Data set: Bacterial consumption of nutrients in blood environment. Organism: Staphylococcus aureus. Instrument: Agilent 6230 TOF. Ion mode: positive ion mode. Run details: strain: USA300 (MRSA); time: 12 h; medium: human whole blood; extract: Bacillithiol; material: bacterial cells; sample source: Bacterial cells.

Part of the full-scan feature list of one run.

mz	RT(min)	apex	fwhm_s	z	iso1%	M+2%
110.060	5.41	2.5e4	6	-	-	-
422.231	5.41	9.8e3	4	-	-	-
532.394	5.41	8.5e3	11	-	-	-
736.544	5.41	8.0e3	7	1	59	-
378.197	5.42	1.9e4	6	-	-	-
426.216	5.42	1.5e4	5	-	-	-
80.048	5.42	1.4e4	4	-	-	-
337.986	5.42	1.1e4	7	-	-	-
473.960	5.42	1.0e4	7	-	-	-
541.947	5.42	8.9e3	7	-	-	-
134.118	5.44	4.4e4	15	-	-	-
269.998	5.44	2.3e4	8	-	-	-
217.108	5.44	1.4e4	63	-	-	-
405.973	5.44	1.2e4	7	-	-	-
353.126	5.44	1.0e4	54	-	-	-
409.191	5.44	8.6e3	74	-	-	-
175.047	5.44	8.0e3	10	-	-	-
128.108	5.46	4.9e4	9	-	-	-
176.043	5.46	4.8e4	14	-	-	-
87.092	5.46	2.8e4	50	-	-	-
312.020	5.46	2.8e4	14	-	-	-
207.146	5.46	1.3e4	7	-	-	-
447.994	5.46	1.2e4	14	-	-	-
515.981	5.46	9.9e3	15	-	-	-
222.050	5.47	3.2e4	16	-	-	-
290.038	5.47	2.0e4	13	-	-	-
244.032	5.47	1.8e4	15	-	-	-
380.008	5.47	1.5e4	14	-	-	-
583.968	5.47	8.5e3	15	-	-	-
294.097	5.49	3.5e4	34	-	-	-
98.058	5.49	1.8e4	70	-	-	-
217.065	5.49	1.3e4	9	-	-	-
362.085	5.49	1.2e4	22	-	-	-
258.036	5.51	1.7e4	61	-	-	-
881.365	5.52	9.7e3	83	-	-	-
430.249	5.52	9.5e3	95	-	-	-
651.953	5.52	8.2e3	15	-	-	-
284.013	5.52	8.1e3	18	-	-	-
267.982	5.54	3.1e4	60	-	-	-
335.970	5.54	2.5e4	60	-	-	-
148.036	5.54	8.4e3	17	-	-	-
838.839	5.56	3.8e4	57	-	-	-
906.825	5.56	2.8e4	55	-	-	-
352.985	5.56	1.2e4	60	-	-	-
241.021	5.57	2.2e4	62	-	-	-
284.997	5.57	1.4e4	60	-	-	-
702.866	5.59	4.6e4	57	-	-	-
1042.798	5.59	2.3e4	53	-	-	-
108.080	5.59	2.2e4	26	-	-	-
974.812	5.62	2.6e4	55	-	-	-
227.958	5.62	1.1e4	59	-	-	-
194.106	5.66	1.3e4	17	-	-	-
217.009	5.67	3.2e4	62	-	-	-
147.075	5.67	1.2e4	57	-	-	-
458.384	5.69	8.1e3	135	-	-	-
179.096	5.71	2.7e4	140	-	-	-
74.063	5.71	1.5e4	70	-	-	-
566.328	5.71	9.1e3	13	1	52	-
614.343	5.72	1.9e4	13	-	-	-
197.120	5.72	1.7e4	76	-	-	-
391.957	5.72	1.3e4	14	-	-	-
725.557	5.72	1.1e4	39	-	-	-
255.981	5.74	1.9e4	14	-	-	-
459.945	5.74	1.4e4	15	-	-	-
527.931	5.74	1.2e4	16	-	-	-
323.970	5.74	1.2e4	15	-	-	-
731.892	5.74	1.1e4	16	-	-	-
76.039	5.75	2.7e4	14	-	-	-
120.003	5.75	1.8e4	15	-	-	-
595.918	5.75	1.2e4	15	-	-	-
867.864	5.75	1.1e4	16	-	-	-
799.877	5.75	1.1e4	15	-	-	-
663.905	5.75	1.1e4	16	-	-	-
935.848	5.75	9.3e3	17	-	-	-
1003.834	5.75	8.4e3	18	-	-	-
60.078	5.79	2.3e4	9	-	-	-
181.106	5.79	1.4e4	64	-	-	-
545.356	5.80	1.0e4	7	-	-	-
385.296	5.82	1.1e4	97	-	-	-
186.116	5.82	8.0e3	16	-	-	-
399.311	5.84	3.0e4	70	1	28	-
355.285	5.84	1.4e4	69	1	27	-
559.521	5.85	1.8e4	59	-	-	-
429.322	5.87	1.2e4	60	-	-	-
634.879	5.89	4.7e4	57	1	13	-
537.398	5.89	2.4e4	59	-	-	-
1178.771	5.89	1.5e4	52	1	23	-
174.035	5.89	1.2e4	65	-	-	-
1110.785	5.90	1.9e4	53	1	20	-
608.880	5.92	9.8e3	59	-	-	-
770.852	5.94	3.8e4	56	-	-	-
164.090	5.94	2.3e4	74	-	-	-
111.042	5.94	1.0e4	62	-	-	-
540.893	5.95	9.3e3	60	-	-	-
194.113	5.97	8.8e3	7	-	-	-
60.069	5.99	3.5e4	14	-	-	-
496.344	5.99	2.9e4	14	-	-	-
191.051	5.99	1.5e4	92	-	-	-
614.343	6.07	2.4e4	13	1	39	-
566.327	6.07	1.2e4	12	1	38	-
405.973	6.07	9.4e3	22	-	-	-
682.331	6.07	8.2e3	15	1	48	-
148.098	6.07	7.7e3	25	-	-	-
129.066	6.09	3.7e4	15	-	-	-
575.419	6.09	1.0e4	79	-	-	-
337.986	6.09	9.8e3	21	-	-	-
175.047	6.10	7.8e3	22	-	-	-
134.020	6.12	1.8e4	23	-	-	-
150.021	6.12	1.0e4	51	-	-	-
473.960	6.12	9.9e3	21	-	-	-
444.341	6.12	7.9e3	71	-	-	-
541.946	6.14	8.0e3	21	-	-	-
90.055	6.15	5.0e4	23	-	-	-
269.998	6.15	1.8e4	22	-	-	-
612.328	6.15	1.7e4	12	1	40	-
131.083	6.15	1.5e4	21	-	-	-
545.356	6.15	1.4e4	10	-	-	-
538.399	6.15	1.0e4	62	-	-	-
141.088	6.15	9.5e3	75	-	-	-
473.348	6.15	9.1e3	67	1	33	-
457.353	6.15	8.9e3	70	-	-	-
103.087	6.15	8.1e3	24	-	-	-
619.440	6.15	7.7e3	70	-	-	-
207.064	6.17	3.7e4	64	-	-	-
62.060	6.17	2.9e4	27	-	-	-
152.069	6.17	2.4e4	92	-	-	-
108.042	6.17	1.3e4	70	-	-	-
124.072	6.20	2.1e4	86	-	-	-
133.007	6.22	1.3e4	63	-	-	-
133.080	6.24	3.1e4	23	-	-	-
663.458	6.24	1.0e4	200	-	-	-
125.060	6.24	8.9e3	63	-	-	-
82.033	6.25	4.1e4	155	-	-	-
176.042	6.25	4.0e4	19	-	-	-
312.020	6.25	2.5e4	18	-	-	-
244.032	6.25	1.7e4	18	-	-	-
285.132	6.25	1.6e4	16	-	-	-
263.156	6.25	1.4e4	11	-	-	-
305.164	6.25	7.7e3	62	-	-	-
222.050	6.27	2.9e4	18	-	-	-
290.038	6.27	1.9e4	16	-	-	-
610.313	6.27	1.9e4	12	1	32	-
217.064	6.27	9.9e3	14	-	-	-
267.137	6.27	8.4e3	25	-	-	-
307.117	6.27	8.4e3	13	-	-	-
357.181	6.27	8.2e3	14	-	-	-
65.019	6.29	5.0e4	94	-	-	-
212.104	6.29	2.7e4	19	-	-	-
160.036	6.29	2.6e4	12	-	-	-
447.994	6.29	1.1e4	18	-	-	-
201.066	6.29	1.1e4	12	-	-	-
722.287	6.30	1.7e4	12	-	-	-
296.012	6.30	1.6e4	13	-	-	-
380.006	6.30	1.4e4	18	-	-	-
515.981	6.30	9.9e3	16	-	-	-
363.999	6.30	9.1e3	14	-	-	-
583.966	6.30	8.9e3	20	-	-	-
70.065	6.30	8.6e3	17	-	-	-
210.114	6.30	8.6e3	15	-	-	-
431.985	6.30	8.5e3	13	-	-	-
654.300	6.32	3.8e4	12	-	-	-
157.099	6.32	1.2e4	19	-	-	-
649.403	6.32	1.0e4	9	-	-	-
228.024	6.32	9.8e3	14	-	-	-
790.276	6.32	8.6e3	12	-	-	-
496.344	6.34	3.9e4	12	1	28	-
655.312	6.34	1.2e4	13	-	-	-
671.375	6.34	1.1e4	10	1	36	-
379.164	6.34	8.4e3	15	-	-	-
60.067	6.35	3.3e4	18	-	-	-
202.183	6.40	1.9e4	58	-	-	-
650.852	6.40	1.2e4	10	-	-	-
718.839	6.40	1.1e4	11	-	-	-
786.826	6.40	9.8e3	9	-	-	-
854.813	6.40	8.9e3	9	-	-	-
514.880	6.42	1.9e4	21	-	-	-
582.866	6.42	1.5e4	12	-	-	-
602.287	6.42	1.2e4	11	1	41	-
446.893	6.44	2.5e4	34	-	-	-
734.813	6.44	8.5e3	33	-	-	-
310.918	6.45	3.9e4	40	-	-	-
378.906	6.45	3.1e4	37	-	-	-
152.024	6.47	1.3e4	21	-	-	-
598.841	6.47	1.2e4	36	-	-	-
666.827	6.47	1.0e4	34	-	-	-
215.969	6.49	1.4e4	97	-	-	-
310.072	6.49	1.1e4	18	-	-	-
530.854	6.50	1.5e4	38	-	-	-
88.111	6.50	1.4e4	78	-	-	-
83.060	6.54	3.3e4	62	-	-	-
462.867	6.54	2.0e4	42	-	-	-
147.079	6.57	1.5e4	35	-	-	-
143.156	6.57	9.2e3	27	-	-	-
575.495	6.59	2.2e4	52	1	46	-
203.143	6.59	9.8e3	16	-	-	-
405.114	6.59	8.5e3	11	-	-	-
134.081	6.65	9.2e3	31	-	-	-
269.101	6.69	9.6e3	14	-	-	-
76.040	6.70	3.9e4	24	-	-	-
252.084	6.70	2.0e4	15	-	-	-
268.057	6.72	3.1e4	16	-	-	-
429.314	6.72	9.9e3	36	-	-	-
230.102	6.72	8.5e3	16	-	-	-
60.076	6.75	4.9e4	30	-	-	-
197.119	6.77	9.9e3	82	-	-	-
837.467	6.77	9.4e3	18	1	50	-
769.483	6.79	2.7e4	17	1	44	13
90.091	6.84	2.2e4	102	-	-	-
504.341	6.84	8.6e3	220	-	-	-
750.787	6.84	8.2e3	36	-	-	-
682.801	6.87	9.2e3	37	-	-	-
355.283	6.89	7.7e3	13	-	-	-
72.082	6.90	1.3e4	27	-	-	-
614.815	6.90	1.1e4	43	-	-	-
766.761	6.90	7.7e3	47	-	-	-
62.061	6.92	3.1e4	20	-	-	-
394.880	6.92	2.7e4	82	-	-	-
214.091	6.92	1.3e4	25	-	-	-
546.828	6.94	1.4e4	88	-	-	-
630.788	6.94	1.0e4	90	-	-	-
635.417	6.94	9.3e3	248	-	-	-
698.775	6.94	8.0e3	87	-	-	-
214.088	6.95	1.3e4	21	-	-	-
164.090	6.95	8.9e3	12	-	-	-
533.351	6.97	7.9e3	147	-	-	-
326.893	6.99	3.6e4	94	-	-	-
471.114	7.00	9.1e3	16	-	-	-
160.038	7.02	9.6e3	13	-	-	-
415.049	7.02	9.4e3	16	-	-	-
157.099	7.04	1.6e4	16	-	-	-
410.855	7.05	2.5e4	92	-	-	-
215.972	7.05	1.1e4	24	-	-	-
714.749	7.05	8.1e3	72	-	-	-
184.098	7.07	2.2e4	36	-	-	-
176.013	7.07	2.0e4	13	-	-	-
478.841	7.07	1.9e4	92	-	-	-
70.067	7.07	1.4e4	16	-	-	-
174.118	7.07	7.8e3	15	-	-	-
202.074	7.09	2.0e4	24	-	-	-
157.102	7.09	1.7e4	14	-	-	-
129.068	7.10	3.9e4	17	1	10	-
191.987	7.10	8.9e3	14	-	-	-
785.457	7.12	2.6e4	14	1	45	29
801.433	7.12	9.0e3	13	1	44	-
260.904	7.15	1.3e4	94	-	-	-
198.092	7.15	9.2e3	8	-	-	-
139.037	7.20	1.8e4	13	-	-	-
252.087	7.22	1.9e4	12	-	-	-
290.041	7.22	9.0e3	9	-	-	-
230.101	7.24	1.4e4	10	-	-	-
230.143	7.25	8.0e3	6	-	-	-
164.090	7.27	7.7e3	6	-	-	-
192.915	7.30	1.6e4	120	-	-	-
198.089	7.30	1.1e4	8	-	-	-
295.216	7.30	7.8e3	36	-	-	-
798.708	7.30	7.8e3	66	-	-	-
562.802	7.32	1.3e4	79	-	-	-
82.993	7.32	9.5e3	24	-	-	-
271.187	7.34	4.5e4	34	1	23	-
646.762	7.34	1.1e4	69	-	-	-
730.722	7.34	8.5e3	66	-	-	-
226.092	7.35	2.6e4	21	-	-	-
172.139	7.35	2.4e4	24	-	-	-
198.095	7.35	1.1e4	22	-	-	-
189.133	7.37	7.8e3	39	-	-	-
202.180	7.44	1.7e4	10	-	-	-
188.202	7.47	8.3e3	64	-	-	-
114.034	7.49	2.9e4	40	-	-	-
147.079	7.49	2.0e4	16	-	-	-
98.055	7.50	1.2e4	42	-	-	-
203.145	7.55	2.0e4	49	-	-	-
269.105	7.55	9.6e3	18	-	-	-
342.867	7.60	3.2e4	77	-	-	-
494.816	7.60	1.8e4	72	-	-	-
207.065	7.62	8.4e3	29	-	-	-
179.100	7.67	1.3e4	16	-	-	-
260.907	7.67	1.2e4	16	-	-	-
344.866	7.67	9.1e3	72	-	-	-
244.084	7.69	9.2e3	30	-	-	-
173.076	7.72	1.2e4	27	-	-	-
243.090	7.72	1.1e4	28	-	-	-
268.064	7.72	9.7e3	21	-	-	-
244.088	7.72	8.2e3	30	-	-	-
60.071	7.74	4.1e4	22	-	-	-
284.036	7.74	1.4e4	50	-	-	-
198.085	7.74	1.3e4	7	-	-	-
269.108	7.75	9.7e3	10	-	-	-
397.228	7.75	8.0e3	177	-	-	-
192.918	7.77	1.5e4	35	-	-	-
164.114	7.80	1.2e4	25	-	-	-
184.095	7.82	3.9e4	27	-	-	-
149.979	7.82	1.1e4	104	-	-	-
430.254	7.84	8.4e3	18	-	-	-
233.087	7.85	1.4e4	32	-	-	-
198.090	7.87	1.6e4	5	-	-	-
422.310	7.87	1.1e4	50	-	-	-
124.081	7.89	1.1e4	42	-	-	-
108.951	7.90	1.9e4	102	-	-	-
238.092	7.90	9.8e3	28	-	-	-
429.305	7.90	9.8e3	64	-	-	-
207.068	7.90	8.7e3	16	-	-	-
144.106	7.92	2.2e4	37	1	16	-
578.776	7.92	1.3e4	69	-	-	-
265.175	7.92	8.1e3	13	-	-	-
176.016	7.95	2.7e4	12	-	-	-
62.062	7.97	3.2e4	15	-	-	-
662.736	7.99	1.0e4	72	-	-	-
428.828	7.99	7.9e3	74	-	-	-
426.829	8.00	2.0e4	83	-	-	-
510.790	8.02	1.5e4	96	-	-	-
164.117	8.02	8.9e3	24	-	-	-
214.090	8.02	8.1e3	33	-	-	-
276.881	8.04	1.6e4	19	-	-	-
172.140	8.04	1.4e4	14	-	-	-
594.749	8.04	1.2e4	164	-	-	-
214.093	8.04	8.2e3	19	-	-	-
321.145	8.04	7.9e3	9	-	-	-
276.879	8.05	1.6e4	160	-	-	-
176.135	8.07	4.6e4	33	-	-	-
179.101	8.07	1.3e4	19	-	-	-
127.021	8.07	1.1e4	11	-	-	-
678.709	8.07	1.1e4	116	-	-	-
198.107	8.12	2.0e4	11	-	-	-
112.055	8.12	1.8e4	22	-	-	-
279.203	8.12	1.2e4	14	-	-	-
258.182	8.12	1.0e4	13	1	26	-
317.156	8.12	1.0e4	19	-	-	-
119.099	8.14	3.7e4	9	1	16	-
358.842	8.14	3.1e4	160	-	-	-
240.010	8.14	2.1e4	18	-	-	-
181.102	8.14	2.1e4	20	-	-	-
224.035	8.14	1.3e4	17	-	-	-
248.246	8.14	8.7e3	11	-	-	-
247.244	8.15	4.7e4	19	1	18	-
263.202	8.15	2.3e4	20	1	24	-
279.199	8.15	1.2e4	9	-	-	-
762.669	8.15	8.4e3	105	-	-	-
846.628	8.15	8.3e3	104	-	-	-
247.247	8.17	4.7e4	19	1	18	-
191.183	8.17	4.2e4	16	-	-	-
119.103	8.17	4.0e4	19	-	-	-
263.205	8.17	2.3e4	14	-	-	-
224.039	8.17	1.4e4	14	-	-	-
323.973	8.17	8.2e3	18	-	-	-
191.180	8.19	4.1e4	21	1	18	-
277.219	8.19	1.6e4	17	-	-	-
442.804	8.22	2.4e4	113	-	-	-
277.115	8.22	1.2e4	22	-	-	-
113.005	8.22	9.6e3	19	-	-	-
292.856	8.25	2.5e4	16	-	-	-
102.095	8.25	1.5e4	14	-	-	-
780.641	8.25	7.9e3	90	-	-	-
202.183	8.27	2.2e4	25	-	-	-
526.765	8.27	2.0e4	106	-	-	-
612.722	8.27	8.8e3	98	-	-	-
591.393	8.29	1.2e4	258	-	-	-
360.841	8.30	1.0e4	139	-	-	-
444.802	8.30	9.9e3	101	-	-	-
610.723	8.32	1.5e4	95	-	-	-
180.972	8.32	9.5e3	117	-	-	-
460.317	8.34	9.0e3	173	-	-	-
696.681	8.34	8.7e3	91	-	-	-
778.642	8.35	1.1e4	90	-	-	-
862.602	8.35	9.9e3	84	-	-	-
123.932	8.37	9.1e3	107	-	-	-
208.890	8.39	3.1e4	95	-	-	-
542.737	8.39	1.8e4	80	-	-	-
148.126	8.39	1.0e4	48	-	-	-
430.258	8.39	8.9e3	69	-	-	-
626.697	8.40	1.2e4	74	-	-	-
292.853	8.42	2.7e4	84	-	-	-
694.683	8.42	1.5e4	93	-	-	-
710.657	8.42	9.6e3	75	-	-	-
374.817	8.45	3.2e4	86	-	-	-
376.815	8.45	1.3e4	86	-	-	-
544.735	8.45	1.0e4	76	-	-	-
528.762	8.47	9.3e3	106	-	-	-
553.374	8.49	3.9e4	29	1	37	-
458.777	8.49	2.3e4	82	-	-	-
460.776	8.49	1.1e4	82	-	-	-
503.341	8.50	1.9e4	250	-	-	-
497.262	8.50	8.4e3	36	1	37	-
459.316	8.52	2.7e4	241	-	-	-
445.301	8.52	1.1e4	247	-	-	-
489.323	8.52	9.7e3	213	-	-	-
864.601	8.52	7.8e3	84	-	-	-
555.375	8.54	8.1e3	28	-	-	-
163.956	8.55	1.6e4	113	-	-	-
547.367	8.55	1.5e4	259	-	-	-
176.130	8.60	1.8e4	12	-	-	-
485.268	8.60	1.0e4	122	-	-	-
238.092	8.62	1.7e4	15	-	-	-
170.064	8.62	1.1e4	14	-	-	-
397.252	8.62	9.9e3	10	-	-	-
226.091	8.64	3.5e4	19	-	-	-
172.139	8.64	3.4e4	31	-	-	-
196.081	8.64	7.8e3	17	-	-	-
399.309	8.65	8.3e3	26	-	-	-
140.034	8.70	3.3e4	130	-	-	-
176.016	8.70	2.6e4	13	-	-	-
